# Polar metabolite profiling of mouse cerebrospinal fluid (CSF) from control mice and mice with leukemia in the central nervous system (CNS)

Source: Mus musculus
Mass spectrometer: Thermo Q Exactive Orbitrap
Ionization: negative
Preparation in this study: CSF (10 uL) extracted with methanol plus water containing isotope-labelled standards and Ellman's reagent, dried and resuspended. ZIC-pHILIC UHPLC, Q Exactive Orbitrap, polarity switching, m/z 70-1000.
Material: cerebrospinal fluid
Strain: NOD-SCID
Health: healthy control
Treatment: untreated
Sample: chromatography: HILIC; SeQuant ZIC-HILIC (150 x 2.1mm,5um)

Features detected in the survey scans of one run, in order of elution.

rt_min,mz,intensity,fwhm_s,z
8.09,124.040,1.2e6,113,-
8.09,345.027,8.8e5,11,-
8.09,405.049,8.5e5,8,-
8.09,168.013,8.5e5,27,-
8.09,463.090,7.5e5,18,-
8.09,89.007,7.0e5,19,-
8.09,381.049,6.0e5,13,-
8.09,466.101,5.9e5,8,-
8.09,217.016,5.9e5,6,-
8.09,350.080,5.8e5,10,-
8.09,409.080,5.3e5,5,-
8.09,375.038,5.3e5,8,-
8.09,290.069,4.6e5,6,-
8.11,465.070,5.6e6,13,1
8.11,387.038,4.9e6,11,1
8.11,378.049,3.3e6,9,1
8.11,495.080,2.8e6,11,1
8.11,361.058,2.6e6,16,-
8.11,362.042,2.0e6,13,-
8.11,421.080,1.3e6,15,-
8.11,311.008,7.2e5,14,-
8.11,333.028,3.0e6,16,-
8.11,332.044,2.9e6,14,-
8.11,126.020,2.8e6,38,-
8.11,80.965,1.8e6,64,-
8.11,351.038,1.7e6,16,-
8.11,170.010,1.2e6,27,-
8.11,494.084,8.3e5,11,-
8.11,332.032,8.1e5,10,-
8.11,475.054,7.0e5,13,-
8.11,348.038,6.9e5,6,-
8.13,255.062,6.1e5,13,-
8.14,364.070,3.6e6,9,1
8.14,170.994,1.5e6,22,-
8.14,153.067,1.4e6,37,-
8.14,292.068,1.2e6,33,-
8.14,197.009,7.2e5,13,-
8.14,435.060,6.5e5,18,-
8.14,479.085,6.2e5,13,-
8.14,364.058,5.2e5,17,-
8.17,262.057,1.4e6,29,-
8.17,356.084,7.6e5,10,-
8.17,76.970,7.1e5,27,-
8.17,387.105,5.7e5,27,-
8.17,104.035,4.8e5,14,-
8.17,370.064,4.8e5,22,-
8.17,354.057,4.7e5,14,-
8.19,380.065,6.2e5,17,-
8.19,86.025,4.0e6,11,-
8.19,131.018,2.8e6,6,-
8.19,290.057,2.1e6,14,-
8.19,174.077,1.1e6,37,-
8.19,335.070,1.0e6,11,-
8.19,334.882,9.4e5,7,-
8.19,507.080,8.6e5,17,-
8.19,350.042,7.9e5,5,-
8.19,266.999,7.8e5,3,-
8.19,335.010,6.3e5,10,-
8.19,253.093,4.9e5,13,-
8.19,457.030,4.7e5,6,-
8.22,234.062,4.9e6,12,1
8.22,353.054,4.8e6,13,-
8.22,163.016,1.7e6,19,-
8.22,247.063,1.4e6,12,-
8.22,83.762,1.1e6,14,-
8.22,352.057,9.1e5,14,-
8.22,130.051,9.1e5,38,-
8.22,127.021,8.6e5,8,-
8.22,187.042,5.9e5,13,-
8.22,477.070,5.5e5,21,-
8.25,163.019,4.0e6,8,-
8.25,172.025,2.1e6,41,-
8.25,131.035,1.9e6,32,-
8.25,120.067,1.8e6,64,-
8.25,372.079,1.6e6,12,-
8.25,376.050,1.3e6,14,-
8.25,247.094,1.1e6,8,-
8.25,447.993,7.6e5,10,-
8.25,192.023,6.2e5,8,-
8.25,166.033,5.8e5,6,-
8.27,516.037,9.4e5,10,-
8.27,446.991,3.8e6,14,-
8.27,542.046,1.7e6,13,-
8.27,83.014,1.5e6,32,-
8.27,457.085,1.5e6,16,-
8.27,110.025,1.4e6,41,-
8.27,162.969,1.2e6,10,-
8.27,98.025,1.2e6,35,-
8.27,232.046,1.1e6,10,-
8.27,354.068,1.0e6,5,-
8.27,73.029,7.9e5,38,-
8.27,72.993,6.9e5,13,-
8.27,107.999,6.6e5,29,-
8.27,352.094,6.1e5,13,-
8.27,292.075,5.7e5,19,-
8.27,170.046,5.7e5,8,-
8.27,161.046,4.9e5,8,-
8.27,91.040,4.8e5,13,-
8.27,100.988,4.6e5,6,-
8.27,481.101,4.6e5,6,-
